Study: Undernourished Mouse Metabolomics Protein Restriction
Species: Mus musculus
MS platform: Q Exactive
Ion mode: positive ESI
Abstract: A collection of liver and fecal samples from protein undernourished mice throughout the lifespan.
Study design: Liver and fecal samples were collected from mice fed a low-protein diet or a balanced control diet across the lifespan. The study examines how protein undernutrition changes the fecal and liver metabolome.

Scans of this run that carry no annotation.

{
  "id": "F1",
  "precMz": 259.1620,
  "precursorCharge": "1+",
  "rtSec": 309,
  "mz": [55.0198, 55.0561, 57.0355, 67.0562, 69.0357, 69.0721, 79.0564, 81.0721, 83.0879, 93.0726, 97.1041, 107.0888, 109.1046, 111.0838, 125.0999, 135.0844, 153.0955, 157.1271, 171.1067, 189.1179, 203.1337, 259.1616],
  "rel_int": [4, 77, 25, 23, 8, 12, 25, 20, 42, 11, 100, 29, 4, 6, 94, 17, 14, 7, 12, 58, 60, 82]
}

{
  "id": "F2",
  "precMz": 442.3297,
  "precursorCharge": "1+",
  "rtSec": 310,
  "mz": [67.0563, 81.0724, 93.0727, 95.0885, 105.0732, 107.0885, 109.1045, 119.0890, 131.0895, 133.1050, 143.0898, 145.1056, 147.1213, 157.1059, 159.1215, 183.1222, 197.1388, 211.1540, 335.2473, 353.2578, 371.2687, 389.2797],
  "rel_int": [7, 16, 10, 13, 13, 8, 8, 8, 9, 11, 7, 10, 8, 13, 17, 9, 9, 10, 17, 66, 100, 32]
}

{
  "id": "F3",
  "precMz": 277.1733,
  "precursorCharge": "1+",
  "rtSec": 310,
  "mz": [55.0198, 55.0561, 57.0354, 67.0564, 69.0720, 79.0566, 81.0721, 83.0514, 83.0880, 93.0727, 97.1041, 107.0887, 125.0999, 135.0843, 153.0956, 157.1269, 171.1065, 189.1178, 203.1339, 227.1345, 245.1456, 259.1614],
  "rel_int": [8, 56, 10, 18, 11, 16, 18, 6, 45, 11, 100, 34, 85, 15, 13, 7, 7, 26, 57, 22, 9, 69]
}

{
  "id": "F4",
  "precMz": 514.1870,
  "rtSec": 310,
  "mz": [123.0478, 126.0257, 135.0480, 193.0552, 255.0714, 315.0953, 478.2744],
  "rel_int": [51, 6, 8, 59, 4, 100, 5]
}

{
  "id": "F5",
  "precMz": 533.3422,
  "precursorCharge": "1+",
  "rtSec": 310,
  "mz": [81.0723, 93.0726, 95.0884, 105.0730, 107.0887, 108.0146, 119.0891, 126.0256, 131.0893, 133.1052, 145.1055, 147.1212, 159.1216, 161.1371, 199.1541, 208.0699, 319.2510, 337.2618, 355.2731, 462.2803, 480.2914, 498.3017],
  "rel_int": [8, 7, 10, 9, 7, 6, 8, 100, 6, 9, 7, 9, 15, 10, 7, 6, 6, 14, 9, 42, 79, 9]
}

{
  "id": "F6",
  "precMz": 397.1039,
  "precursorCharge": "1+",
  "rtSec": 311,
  "mz": [55.0198, 71.0148, 97.0312, 113.0268, 119.0527, 119.0893, 125.0271, 147.0484, 153.0228, 165.0231, 167.0388, 179.0386, 183.0342, 189.0232, 259.0318, 272.1351, 273.0838, 277.0423, 285.0841, 397.1030],
  "rel_int": [4, 4, 32, 35, 6, 4, 55, 30, 67, 74, 4, 4, 17, 4, 6, 10, 36, 100, 19, 80]
}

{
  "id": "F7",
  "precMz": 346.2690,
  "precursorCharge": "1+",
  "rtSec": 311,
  "mz": [55.0561, 57.0355, 67.0564, 79.0566, 81.0722, 93.0726, 95.0883, 105.0728, 107.0887, 109.1043, 119.0891, 121.1049, 123.0841, 131.0893, 133.1050, 147.1211, 213.1702, 249.1920, 257.1970, 267.2035, 275.2086, 293.2183],
  "rel_int": [12, 11, 19, 20, 34, 26, 26, 23, 15, 12, 22, 24, 11, 10, 16, 12, 11, 30, 15, 12, 100, 28]
}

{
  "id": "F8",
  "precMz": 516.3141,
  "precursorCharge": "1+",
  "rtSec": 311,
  "mz": [67.0562, 81.0724, 93.0726, 95.0883, 105.0729, 107.0886, 119.0888, 126.0257, 131.0895, 133.1050, 135.1209, 145.1058, 147.1214, 159.1210, 161.1372, 199.1548, 319.2512, 337.2612, 355.2738, 462.2803, 480.2908, 498.2996],
  "rel_int": [5, 11, 12, 7, 7, 10, 10, 100, 6, 8, 7, 9, 9, 12, 8, 6, 7, 15, 6, 31, 31, 6]
}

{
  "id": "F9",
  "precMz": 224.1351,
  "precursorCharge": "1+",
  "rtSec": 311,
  "mz": [53.0403, 58.0671, 60.0828, 72.9393, 79.0565, 91.0569, 93.0726, 95.0518, 103.0572, 105.0482, 113.9670, 119.0522, 121.0684, 141.9632, 155.9790, 159.9739, 165.0596, 177.9619, 200.9784, 224.1346],
  "rel_int": [3, 13, 10, 2, 18, 15, 62, 3, 4, 3, 6, 8, 20, 3, 3, 3, 36, 2, 3, 100]
}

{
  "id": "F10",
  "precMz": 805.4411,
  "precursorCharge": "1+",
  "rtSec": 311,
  "mz": [107.0524, 120.0842, 124.0796, 136.0795, 138.0955, 164.0756, 180.1072, 225.1452, 258.1203, 271.1518, 272.1358, 285.1690, 303.1793, 330.1664, 343.1749, 344.1824, 437.2199, 468.2612, 591.3336, 593.3511, 668.3505, 699.3900],
  "rel_int": [4, 4, 11, 9, 11, 9, 100, 4, 7, 4, 38, 8, 40, 5, 57, 18, 5, 11, 10, 8, 17, 6]
}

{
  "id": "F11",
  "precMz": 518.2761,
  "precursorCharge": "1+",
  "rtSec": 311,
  "mz": [57.0354, 69.0356, 71.0513, 81.0358, 83.0517, 85.0309, 97.0312, 99.0466, 105.0366, 111.0480, 123.0478, 126.0254, 127.0429, 129.0585, 145.0538, 147.0693, 164.0969, 231.0716, 249.0827, 267.0939],
  "rel_int": [7, 5, 54, 3, 9, 59, 17, 3, 100, 8, 8, 10, 7, 21, 6, 9, 3, 4, 6, 67]
}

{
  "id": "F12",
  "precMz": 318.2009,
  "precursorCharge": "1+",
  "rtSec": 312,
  "mz": [55.0561, 57.0354, 59.0511, 67.0563, 69.0720, 81.0722, 95.0884, 97.0677, 99.0470, 101.0627, 109.0681, 109.1043, 111.0838, 113.0633, 115.0787, 123.0841, 137.1004, 155.1109, 157.0909, 183.1066, 301.1728, 318.2001],
  "rel_int": [10, 9, 11, 10, 16, 12, 16, 100, 71, 55, 12, 9, 9, 10, 43, 18, 16, 8, 26, 7, 16, 10]
}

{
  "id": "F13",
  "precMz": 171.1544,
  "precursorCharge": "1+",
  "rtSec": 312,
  "mz": [55.0561, 69.0719, 72.0466, 83.0880, 89.0736, 89.9423, 93.0727, 107.9537, 111.0837, 113.0629, 125.1002, 125.9098, 130.9703, 140.9361, 148.9815, 171.1542],
  "rel_int": [24, 4, 92, 34, 92, 8, 4, 3, 13, 4, 7, 3, 5, 3, 13, 100]
}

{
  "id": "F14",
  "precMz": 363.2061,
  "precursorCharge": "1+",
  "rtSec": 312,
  "mz": [55.0560, 57.0718, 67.0564, 72.0465, 78.0396, 81.0722, 85.0673, 86.0990, 95.0882, 102.0401, 107.0888, 114.0407, 114.0946, 131.0674, 132.0518, 142.0903, 149.0787, 156.1066, 159.0636, 233.1386, 291.2051, 345.1939],
  "rel_int": [6, 62, 6, 11, 6, 8, 24, 17, 6, 8, 6, 8, 8, 6, 19, 6, 29, 89, 5, 100, 7, 39]
}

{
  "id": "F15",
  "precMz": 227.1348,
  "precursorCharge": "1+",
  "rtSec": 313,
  "mz": [55.0561, 67.0563, 69.0720, 79.0565, 81.0723, 83.0880, 91.0568, 93.0726, 95.0883, 105.0729, 107.0525, 107.0887, 109.0680, 117.0734, 119.0892, 121.1047, 123.0840, 135.1208, 145.1053, 163.1166, 181.1272, 227.1343],
  "rel_int": [11, 14, 9, 23, 17, 12, 7, 33, 39, 8, 10, 21, 8, 8, 8, 13, 7, 42, 24, 60, 14, 100]
}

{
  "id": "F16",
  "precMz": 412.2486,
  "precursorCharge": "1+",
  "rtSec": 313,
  "mz": [55.0561, 67.0563, 69.0720, 71.0877, 79.0565, 81.0723, 83.0880, 93.0727, 95.0883, 97.1040, 99.0833, 107.0886, 109.1044, 125.0999, 133.1052, 151.1163, 161.1372, 179.1481, 189.1181, 277.2244, 279.2397, 295.2354],
  "rel_int": [17, 67, 12, 21, 15, 67, 14, 17, 50, 18, 20, 17, 23, 18, 12, 16, 14, 13, 23, 59, 100, 29]
}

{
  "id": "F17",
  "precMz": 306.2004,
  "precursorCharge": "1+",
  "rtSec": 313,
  "mz": [53.0041, 55.0561, 57.0354, 59.0510, 67.0562, 69.0719, 79.0565, 93.0726, 95.0519, 97.0678, 98.0393, 99.0471, 101.0627, 111.0837, 113.0631, 123.0838, 180.1071, 181.1109, 181.9318],
  "rel_int": [4, 6, 7, 7, 11, 15, 10, 6, 7, 32, 9, 6, 11, 11, 100, 7, 5, 5, 5]
}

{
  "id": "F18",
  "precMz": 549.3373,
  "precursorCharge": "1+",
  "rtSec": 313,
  "mz": [81.0721, 93.0725, 105.0729, 107.0522, 107.0883, 119.0889, 126.0257, 133.1051, 143.0898, 145.1052, 159.1216, 171.1218, 197.1385, 199.1537, 213.1705, 253.2023, 307.2503, 335.2462, 460.2646, 478.2756, 496.2884, 514.2939],
  "rel_int": [7, 9, 7, 7, 9, 6, 53, 7, 6, 11, 12, 9, 14, 10, 9, 11, 17, 8, 12, 100, 23, 15]
}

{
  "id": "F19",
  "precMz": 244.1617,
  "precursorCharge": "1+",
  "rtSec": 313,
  "mz": [67.0563, 69.0719, 79.0564, 81.0723, 83.0878, 91.0566, 93.0727, 95.0882, 107.0522, 107.0885, 109.0680, 111.0473, 121.1047, 123.0840, 135.1209, 145.1053, 163.1164, 169.0910, 181.1275, 186.9824, 209.1244, 227.1344],
  "rel_int": [5, 4, 10, 9, 4, 3, 12, 15, 5, 13, 23, 5, 8, 11, 19, 14, 29, 50, 5, 3, 3, 100]
}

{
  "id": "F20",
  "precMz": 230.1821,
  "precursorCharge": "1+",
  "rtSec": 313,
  "mz": [55.0561, 57.0717, 67.0564, 69.0720, 79.0566, 81.0721, 83.0880, 93.0725, 95.0884, 97.0676, 107.0888, 109.0679, 109.1047, 111.0837, 121.1049, 123.1205, 149.1368, 159.1216, 166.1639, 167.1476, 184.1753, 212.1706],
  "rel_int": [8, 7, 7, 20, 3, 12, 19, 13, 6, 6, 10, 3, 4, 7, 5, 3, 20, 4, 17, 7, 5, 100]
}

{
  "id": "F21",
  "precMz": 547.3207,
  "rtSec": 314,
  "mz": [81.0723, 93.0725, 95.0882, 105.0365, 105.0726, 107.0887, 109.1043, 119.0891, 121.1045, 123.0840, 126.0258, 131.0891, 143.0899, 145.1051, 147.1217, 157.1062, 159.1216, 161.1367, 199.1543, 323.2460, 387.2641, 512.2824],
  "rel_int": [7, 13, 11, 4, 8, 8, 4, 5, 4, 3, 41, 4, 4, 9, 6, 5, 5, 4, 5, 4, 46, 100]
}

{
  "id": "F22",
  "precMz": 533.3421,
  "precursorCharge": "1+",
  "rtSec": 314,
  "mz": [67.0562, 81.0723, 93.0725, 95.0884, 105.0731, 107.0886, 108.0145, 119.0890, 121.1049, 126.0257, 133.1051, 145.1053, 147.1210, 159.1215, 161.1373, 199.1543, 319.2503, 337.2618, 355.2735, 462.2802, 480.2916, 498.3027],
  "rel_int": [6, 8, 7, 8, 9, 8, 6, 9, 6, 100, 7, 6, 10, 15, 9, 7, 6, 15, 8, 36, 70, 9]
}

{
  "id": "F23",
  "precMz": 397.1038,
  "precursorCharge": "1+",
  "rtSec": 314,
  "mz": [55.0562, 67.0562, 81.0726, 91.0568, 93.0725, 95.0520, 97.0312, 113.0266, 125.0271, 147.0489, 153.0228, 165.0232, 167.0388, 183.0344, 267.1227, 272.1341, 273.0833, 277.0421, 285.0848, 285.1187, 385.3193, 397.1027],
  "rel_int": [4, 5, 4, 8, 6, 5, 23, 30, 47, 23, 57, 46, 6, 16, 6, 25, 30, 100, 9, 4, 4, 82]
}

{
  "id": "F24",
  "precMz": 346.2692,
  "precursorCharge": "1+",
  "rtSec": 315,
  "mz": [55.0562, 67.0563, 79.0565, 81.0723, 91.0569, 93.0728, 95.0885, 97.0676, 105.0732, 107.0886, 109.1043, 119.0892, 121.1048, 131.0894, 133.1050, 135.1207, 145.1057, 147.1215, 249.1918, 275.2084, 293.2192, 311.2308],
  "rel_int": [9, 14, 14, 20, 20, 20, 24, 12, 20, 15, 13, 19, 14, 10, 16, 8, 13, 10, 17, 100, 14, 16]
}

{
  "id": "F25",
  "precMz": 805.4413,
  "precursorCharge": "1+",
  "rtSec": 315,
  "mz": [107.0526, 120.0844, 124.0793, 136.0797, 138.0953, 164.0760, 180.1072, 225.1453, 258.1207, 271.1527, 272.1358, 285.1671, 303.1787, 343.1749, 344.1835, 468.2634, 591.3359, 593.3507, 668.3527, 699.3943],
  "rel_int": [4, 4, 14, 6, 7, 13, 100, 3, 9, 3, 38, 6, 39, 46, 18, 11, 8, 7, 13, 7]
}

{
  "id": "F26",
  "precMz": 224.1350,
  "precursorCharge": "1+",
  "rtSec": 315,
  "mz": [53.0404, 58.0670, 60.0827, 79.0565, 91.0568, 93.0726, 95.0517, 97.9715, 103.0572, 105.0478, 113.9671, 119.0523, 121.0684, 131.9782, 141.9627, 155.9793, 159.9739, 165.0594, 200.9784, 224.1345],
  "rel_int": [3, 14, 10, 23, 19, 75, 6, 2, 4, 3, 8, 8, 22, 2, 7, 4, 5, 38, 3, 100]
}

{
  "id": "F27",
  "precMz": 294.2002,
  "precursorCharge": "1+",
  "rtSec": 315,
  "mz": [55.0561, 57.0355, 67.0562, 69.0355, 69.0719, 79.0565, 81.0722, 83.0879, 91.0567, 93.0727, 97.1041, 107.0886, 125.0998, 135.0842, 153.0955, 171.1065, 189.1176, 203.1337, 227.1345, 245.1451, 259.1615],
  "rel_int": [31, 4, 10, 5, 7, 11, 9, 25, 3, 7, 63, 17, 66, 12, 8, 4, 13, 53, 18, 8, 100]
}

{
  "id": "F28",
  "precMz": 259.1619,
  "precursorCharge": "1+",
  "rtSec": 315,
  "mz": [55.0561, 57.0355, 67.0563, 69.0354, 69.0719, 79.0565, 81.0723, 83.0879, 93.0727, 97.1041, 107.0889, 111.0835, 113.0631, 114.0667, 125.0998, 135.0844, 153.0953, 171.1067, 189.1176, 203.1341, 242.1537, 259.1614],
  "rel_int": [74, 28, 23, 8, 13, 25, 22, 45, 12, 100, 39, 10, 11, 9, 92, 18, 14, 12, 42, 52, 9, 84]
}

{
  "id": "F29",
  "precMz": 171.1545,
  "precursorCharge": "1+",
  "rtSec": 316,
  "mz": [55.0562, 57.0354, 71.9314, 72.0466, 83.0880, 89.0735, 89.9426, 93.0598, 97.0674, 107.0885, 109.1044, 111.0839, 113.0633, 125.0998, 130.9707, 148.9813, 153.0972, 171.1543],
  "rel_int": [28, 3, 4, 100, 33, 99, 4, 4, 4, 6, 4, 10, 4, 5, 8, 15, 4, 95]
}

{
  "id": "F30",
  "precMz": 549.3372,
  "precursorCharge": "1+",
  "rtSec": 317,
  "mz": [69.0355, 81.0723, 93.0726, 105.0366, 105.0729, 106.0400, 107.0523, 108.0556, 126.0256, 145.1056, 159.1216, 197.1382, 199.1545, 253.2023, 267.0943, 268.0972, 307.2492, 335.2463, 460.2646, 478.2759, 496.2866, 514.2953],
  "rel_int": [11, 9, 9, 100, 11, 29, 54, 12, 45, 10, 11, 13, 8, 10, 16, 15, 13, 10, 10, 91, 21, 10]
}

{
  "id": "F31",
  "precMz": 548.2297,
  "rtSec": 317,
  "mz": [69.0355, 95.0521, 105.0366, 107.0523, 127.0428, 249.0824, 267.0940],
  "rel_int": [8, 3, 100, 51, 9, 4, 29]
}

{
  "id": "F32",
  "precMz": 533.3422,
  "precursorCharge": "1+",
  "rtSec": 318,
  "mz": [81.0722, 93.0725, 95.0883, 105.0730, 107.0887, 108.0145, 119.0893, 126.0257, 131.0895, 133.1052, 145.1055, 147.1210, 159.1217, 161.1370, 185.1374, 199.1540, 319.2521, 337.2628, 355.2724, 462.2812, 480.2914, 498.3024],
  "rel_int": [11, 7, 8, 11, 7, 8, 8, 100, 7, 7, 8, 11, 15, 9, 6, 6, 7, 16, 9, 39, 73, 9]
}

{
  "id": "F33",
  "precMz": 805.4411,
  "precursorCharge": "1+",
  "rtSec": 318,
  "mz": [107.0521, 120.0843, 124.0795, 136.0796, 138.0954, 164.0753, 166.0910, 180.1072, 211.1292, 225.1453, 258.1202, 272.1361, 285.1677, 303.1793, 330.1677, 343.1751, 344.1821, 468.2621, 591.3337, 593.3511, 668.3532, 699.3918],
  "rel_int": [4, 4, 15, 9, 10, 12, 4, 100, 3, 4, 6, 40, 9, 32, 5, 54, 18, 11, 7, 7, 13, 7]
}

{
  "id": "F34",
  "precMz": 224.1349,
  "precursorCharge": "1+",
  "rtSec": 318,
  "mz": [58.0671, 60.0827, 77.0407, 79.0565, 91.0569, 93.0726, 95.0521, 97.9714, 103.0571, 113.9673, 119.0528, 121.0684, 141.9629, 155.9794, 159.9735, 165.0596, 200.9788, 224.1347],
  "rel_int": [16, 9, 3, 21, 20, 73, 3, 3, 2, 8, 7, 26, 3, 4, 5, 39, 2, 100]
}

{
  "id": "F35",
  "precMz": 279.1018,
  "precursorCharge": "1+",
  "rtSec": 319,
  "mz": [57.0718, 67.0563, 81.0723, 121.0314, 145.0365, 149.0277, 173.0567, 201.0525, 219.0637, 229.1770, 279.1015],
  "rel_int": [4, 2, 2, 2, 2, 62, 4, 28, 35, 2, 100]
}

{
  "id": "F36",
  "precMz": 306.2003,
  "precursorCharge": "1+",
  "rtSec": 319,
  "mz": [55.0560, 57.0354, 59.0511, 65.0407, 67.0562, 69.0720, 71.0513, 79.0564, 81.0724, 93.0729, 95.0518, 95.0886, 97.0676, 98.0390, 99.0471, 101.0626, 105.1120, 111.0836, 113.0630, 180.1070, 181.1108, 213.9999],
  "rel_int": [7, 9, 14, 5, 11, 12, 7, 11, 5, 3, 9, 4, 37, 8, 8, 9, 4, 13, 100, 49, 47, 3]
}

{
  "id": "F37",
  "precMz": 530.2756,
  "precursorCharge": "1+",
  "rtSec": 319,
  "mz": [57.0353, 69.0355, 71.0513, 79.0565, 83.0514, 85.0309, 95.0521, 95.0885, 97.0314, 99.0470, 105.0366, 107.0522, 111.0473, 123.0476, 126.0258, 127.0430, 129.0585, 145.0537, 147.0693, 249.0830, 267.0941, 387.2622],
  "rel_int": [7, 7, 60, 5, 8, 60, 4, 4, 15, 4, 100, 4, 6, 11, 3, 7, 23, 7, 12, 10, 60, 4]
}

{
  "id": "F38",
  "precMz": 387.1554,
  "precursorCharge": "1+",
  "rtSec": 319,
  "mz": [67.0564, 81.0722, 93.0729, 95.0518, 95.0884, 103.0573, 107.0524, 117.0733, 118.0448, 122.0401, 131.0527, 137.0638, 148.0567, 151.0439, 151.0551, 163.0800, 167.0749, 181.0547, 191.0760, 203.0744, 357.1436, 387.1540],
  "rel_int": [6, 6, 6, 6, 6, 15, 6, 6, 7, 8, 9, 100, 10, 34, 7, 14, 23, 15, 56, 6, 15, 41]
}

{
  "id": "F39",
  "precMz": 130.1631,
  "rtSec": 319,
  "mz": [50.9667, 57.0717, 74.0258, 74.0986, 78.0011, 84.0465, 84.0832, 87.0065, 88.0777, 88.1147, 113.9669, 130.1629],
  "rel_int": [1, 7, 9, 10, 5, 2, 4, 16, 2, 46, 5, 100]
}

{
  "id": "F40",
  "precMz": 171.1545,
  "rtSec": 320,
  "mz": [55.0198, 55.0562, 67.0564, 69.0721, 72.0465, 81.0723, 83.0879, 83.8973, 89.0735, 89.9424, 93.0727, 95.0519, 107.0886, 109.1045, 111.0836, 125.0997, 125.9640, 129.0698, 130.9706, 148.9814, 153.0959, 171.1541],
  "rel_int": [5, 31, 5, 8, 100, 7, 30, 3, 96, 9, 4, 6, 8, 23, 20, 14, 4, 3, 8, 9, 5, 97]
}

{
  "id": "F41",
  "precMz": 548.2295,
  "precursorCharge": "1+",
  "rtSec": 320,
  "mz": [67.0562, 69.0355, 79.0564, 91.0569, 91.1171, 93.0726, 95.0522, 105.0366, 107.0523, 109.1044, 119.0892, 123.0835, 126.0260, 127.0429, 145.1050, 159.1218, 249.0839, 251.2494, 267.0934, 387.2619, 512.2821, 513.2858],
  "rel_int": [4, 8, 7, 5, 4, 6, 4, 100, 60, 4, 4, 5, 10, 13, 4, 4, 5, 4, 28, 8, 11, 11]
}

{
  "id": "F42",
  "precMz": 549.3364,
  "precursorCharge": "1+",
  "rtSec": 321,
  "mz": [79.0567, 81.0722, 91.0568, 95.0881, 105.0368, 107.0523, 108.0553, 119.0893, 126.0256, 145.1052, 159.1217, 171.1214, 197.1383, 199.1539, 253.2037, 307.2523, 335.2456, 460.2671, 478.2757, 496.2887, 514.2905, 544.2910],
  "rel_int": [7, 10, 8, 8, 34, 27, 9, 8, 56, 14, 10, 12, 18, 13, 9, 10, 9, 8, 100, 22, 18, 7]
}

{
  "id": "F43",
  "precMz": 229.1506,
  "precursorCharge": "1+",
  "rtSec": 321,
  "mz": [55.0197, 67.0563, 69.0719, 79.0564, 81.0723, 91.0570, 93.0726, 95.0883, 97.0675, 105.0731, 107.0886, 109.0680, 119.0892, 121.1049, 123.1206, 133.1050, 147.1212, 157.1056, 165.1323, 175.1170, 193.1283, 229.1502],
  "rel_int": [6, 18, 10, 10, 40, 18, 9, 8, 9, 21, 7, 9, 21, 13, 21, 8, 73, 15, 31, 15, 8, 100]
}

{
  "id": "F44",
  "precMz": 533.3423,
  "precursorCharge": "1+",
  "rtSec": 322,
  "mz": [81.0722, 93.0727, 95.0885, 105.0729, 107.0888, 108.0144, 119.0891, 126.0257, 131.0895, 133.1051, 145.1053, 147.1212, 157.1060, 159.1215, 161.1369, 185.1382, 208.0693, 319.2509, 337.2622, 462.2807, 480.2915, 498.3000],
  "rel_int": [9, 7, 9, 8, 9, 7, 6, 100, 7, 8, 8, 8, 7, 12, 9, 7, 6, 8, 15, 34, 71, 6]
}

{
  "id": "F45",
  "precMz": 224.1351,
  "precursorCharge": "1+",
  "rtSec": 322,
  "mz": [53.0405, 58.0671, 60.0827, 77.0405, 79.0566, 91.0568, 93.0727, 95.0519, 97.9718, 103.0575, 105.0479, 113.9671, 119.0527, 121.0684, 141.9626, 155.9791, 159.9741, 165.0594, 200.9780, 224.1347],
  "rel_int": [3, 14, 9, 2, 23, 16, 67, 4, 3, 3, 4, 9, 8, 22, 5, 4, 6, 32, 4, 100]
}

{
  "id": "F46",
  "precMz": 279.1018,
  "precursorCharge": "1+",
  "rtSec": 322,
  "mz": [57.0718, 95.0520, 95.0886, 123.0032, 149.0278, 173.0564, 201.0523, 219.0634, 219.7473, 279.1015],
  "rel_int": [3, 2, 3, 2, 59, 4, 31, 39, 2, 100]
}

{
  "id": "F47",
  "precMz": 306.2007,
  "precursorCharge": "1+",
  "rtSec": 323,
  "mz": [55.0560, 57.0353, 59.0512, 67.0561, 69.0719, 71.0512, 73.0668, 79.0565, 81.0723, 95.0521, 95.0887, 97.0623, 97.0675, 98.0392, 101.0627, 109.0677, 111.0836, 113.0631, 137.1001, 221.2077],
  "rel_int": [4, 6, 4, 11, 9, 6, 4, 7, 4, 6, 3, 3, 20, 4, 14, 4, 12, 100, 3, 4]
}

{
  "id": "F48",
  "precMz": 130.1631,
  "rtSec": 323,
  "mz": [57.0717, 74.0257, 74.0986, 78.0010, 80.1102, 84.0466, 84.0831, 87.0066, 88.1146, 103.0573, 108.0137, 113.9670, 122.9828, 130.1629],
  "rel_int": [9, 8, 10, 6, 2, 2, 4, 19, 46, 2, 1, 4, 1, 100]
}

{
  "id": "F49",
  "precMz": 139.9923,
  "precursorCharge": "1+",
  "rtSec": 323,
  "mz": [51.9355, 57.9367, 58.0671, 69.0720, 116.9753, 127.9627],
  "rel_int": [6, 17, 12, 7, 100, 7]
}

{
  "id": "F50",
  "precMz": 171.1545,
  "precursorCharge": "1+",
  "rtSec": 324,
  "mz": [55.0561, 63.9021, 67.0566, 72.0465, 79.0564, 83.0879, 89.0735, 89.9427, 93.0729, 107.9535, 109.1043, 111.0836, 113.0621, 125.0997, 130.9704, 148.9815, 171.1543],
  "rel_int": [21, 3, 5, 100, 4, 23, 80, 4, 4, 5, 3, 10, 4, 7, 4, 10, 90]
}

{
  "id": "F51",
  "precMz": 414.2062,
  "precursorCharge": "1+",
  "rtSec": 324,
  "mz": [67.0561, 69.0720, 81.0722, 95.0881, 109.1046, 123.0838, 126.0258, 151.0799, 177.0961, 191.1124, 264.1339, 271.1777, 276.1349, 289.1883, 414.2055],
  "rel_int": [4, 7, 5, 10, 4, 10, 29, 100, 4, 16, 6, 7, 4, 11, 4]
}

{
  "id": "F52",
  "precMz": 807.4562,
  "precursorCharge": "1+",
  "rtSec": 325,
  "mz": [124.0795, 136.0794, 138.0953, 164.0753, 166.0916, 180.1072, 181.1105, 211.1287, 272.1354, 285.1679, 286.1520, 303.1789, 304.1826, 305.1938, 343.1746, 344.1819, 345.1852, 468.2593, 470.2769, 592.3411, 593.3469, 595.3699],
  "rel_int": [9, 6, 9, 14, 5, 100, 7, 7, 6, 16, 5, 21, 5, 8, 40, 61, 5, 5, 10, 5, 37, 6]
}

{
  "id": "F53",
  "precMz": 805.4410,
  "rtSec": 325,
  "mz": [124.0795, 136.0797, 138.0954, 164.0756, 180.1072, 211.1288, 225.1456, 272.1360, 284.1353, 285.1679, 303.1788, 343.1748, 344.1819, 409.2234, 466.2477, 468.2642, 574.3089, 591.3337, 593.3476, 699.3936, 805.4404],
  "rel_int": [12, 10, 4, 18, 76, 4, 6, 10, 7, 4, 28, 100, 16, 7, 3, 10, 5, 33, 8, 3, 4]
}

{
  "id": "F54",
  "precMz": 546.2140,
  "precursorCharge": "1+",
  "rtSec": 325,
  "mz": [69.0356, 79.0564, 95.0519, 97.0315, 105.0366, 107.0523, 127.0429, 135.0480, 267.0942],
  "rel_int": [5, 5, 4, 7, 63, 100, 4, 4, 17]
}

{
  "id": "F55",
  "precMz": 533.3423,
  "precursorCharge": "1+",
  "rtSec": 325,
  "mz": [81.0721, 93.0728, 95.0882, 105.0731, 107.0887, 108.0145, 119.0892, 121.1045, 126.0257, 131.0896, 133.1051, 145.1056, 157.1055, 159.1216, 161.1374, 171.1213, 199.1535, 337.2623, 355.2716, 462.2790, 480.2917, 498.3004],
  "rel_int": [10, 8, 9, 13, 11, 10, 10, 9, 100, 8, 9, 8, 8, 13, 11, 7, 8, 16, 8, 35, 72, 10]
}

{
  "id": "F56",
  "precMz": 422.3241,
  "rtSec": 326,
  "mz": [55.0562, 57.0354, 67.0563, 69.0720, 71.0877, 79.0564, 81.0723, 83.0880, 91.0567, 93.0725, 95.0882, 97.0677, 107.0887, 109.1042, 133.1051, 149.1368, 173.1223, 229.1501, 269.1825, 277.2242, 351.2626, 369.2762],
  "rel_int": [17, 20, 74, 20, 12, 18, 37, 24, 20, 35, 31, 19, 21, 41, 13, 14, 17, 64, 100, 12, 25, 27]
}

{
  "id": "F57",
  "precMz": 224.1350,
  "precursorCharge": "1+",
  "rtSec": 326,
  "mz": [53.0404, 58.0671, 60.0828, 77.0408, 79.0566, 91.0569, 93.0727, 95.0521, 97.9718, 103.0573, 105.0478, 113.9671, 119.0531, 121.0685, 141.9630, 155.9797, 159.9739, 165.0595, 200.9783, 224.1347],
  "rel_int": [3, 18, 10, 3, 21, 19, 72, 3, 4, 3, 4, 12, 8, 22, 6, 3, 5, 41, 4, 100]
}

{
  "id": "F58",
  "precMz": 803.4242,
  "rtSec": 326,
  "mz": [95.0672, 136.0799, 164.0751, 180.1073, 272.1364, 284.1383, 301.1629, 303.1794, 343.1749, 344.1822, 407.2086, 409.2236, 464.2297, 466.2457, 468.2658, 468.8491, 543.0370, 589.3197, 591.3364, 803.4221],
  "rel_int": [3, 11, 14, 56, 10, 4, 15, 10, 100, 13, 7, 4, 4, 4, 6, 5, 4, 37, 4, 5]
}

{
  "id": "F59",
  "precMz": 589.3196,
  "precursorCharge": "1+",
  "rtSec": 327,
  "mz": [108.0838, 211.1288, 224.1367, 253.1415, 299.1469, 301.1648, 303.1466, 318.1703, 332.1850, 333.1932, 345.1940, 346.2010, 347.2083, 348.2176, 362.2336, 392.2068, 405.2148, 406.2239, 464.2316, 465.2388, 466.2424, 589.3187],
  "rel_int": [4, 9, 4, 5, 12, 6, 6, 11, 9, 44, 4, 92, 3, 29, 4, 9, 8, 23, 89, 37, 9, 100]
}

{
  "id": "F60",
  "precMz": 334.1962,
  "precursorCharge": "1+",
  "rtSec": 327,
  "mz": [55.0561, 57.0354, 59.0512, 69.0720, 71.0513, 73.0669, 79.0565, 81.0722, 95.0885, 97.0677, 99.0471, 101.0627, 109.0680, 111.0473, 111.0837, 113.0631, 115.0785, 123.0840, 131.0741, 149.0641, 169.0910, 334.1960],
  "rel_int": [19, 24, 20, 34, 11, 14, 22, 22, 24, 100, 17, 31, 26, 21, 20, 40, 19, 20, 14, 15, 16, 13]
}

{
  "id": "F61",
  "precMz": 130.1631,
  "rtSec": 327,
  "mz": [56.0353, 57.0718, 74.0258, 74.0986, 78.0010, 84.0833, 86.0986, 87.0065, 88.1147, 130.1629],
  "rel_int": [1, 8, 6, 12, 2, 3, 2, 9, 44, 100]
}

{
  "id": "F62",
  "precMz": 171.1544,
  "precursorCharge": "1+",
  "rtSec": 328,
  "mz": [55.0561, 57.0353, 69.0721, 72.0465, 83.0879, 83.9509, 89.0735, 89.9274, 89.9425, 93.0727, 95.0880, 107.0887, 107.9543, 111.0836, 113.0633, 125.1005, 148.9812, 171.1542],
  "rel_int": [24, 4, 4, 100, 35, 3, 93, 3, 6, 4, 4, 6, 5, 9, 3, 4, 8, 96]
}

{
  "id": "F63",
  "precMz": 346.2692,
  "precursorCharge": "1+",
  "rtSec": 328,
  "mz": [55.0561, 67.0563, 69.0719, 79.0566, 81.0722, 83.0879, 91.0569, 93.0726, 95.0883, 97.1040, 105.0732, 107.0887, 109.1043, 119.0890, 121.1047, 125.0995, 133.1051, 155.1113, 173.1224, 195.1432, 275.2085, 293.2181],
  "rel_int": [30, 92, 38, 38, 84, 21, 22, 43, 43, 23, 29, 45, 85, 23, 21, 24, 18, 41, 100, 40, 80, 26]
}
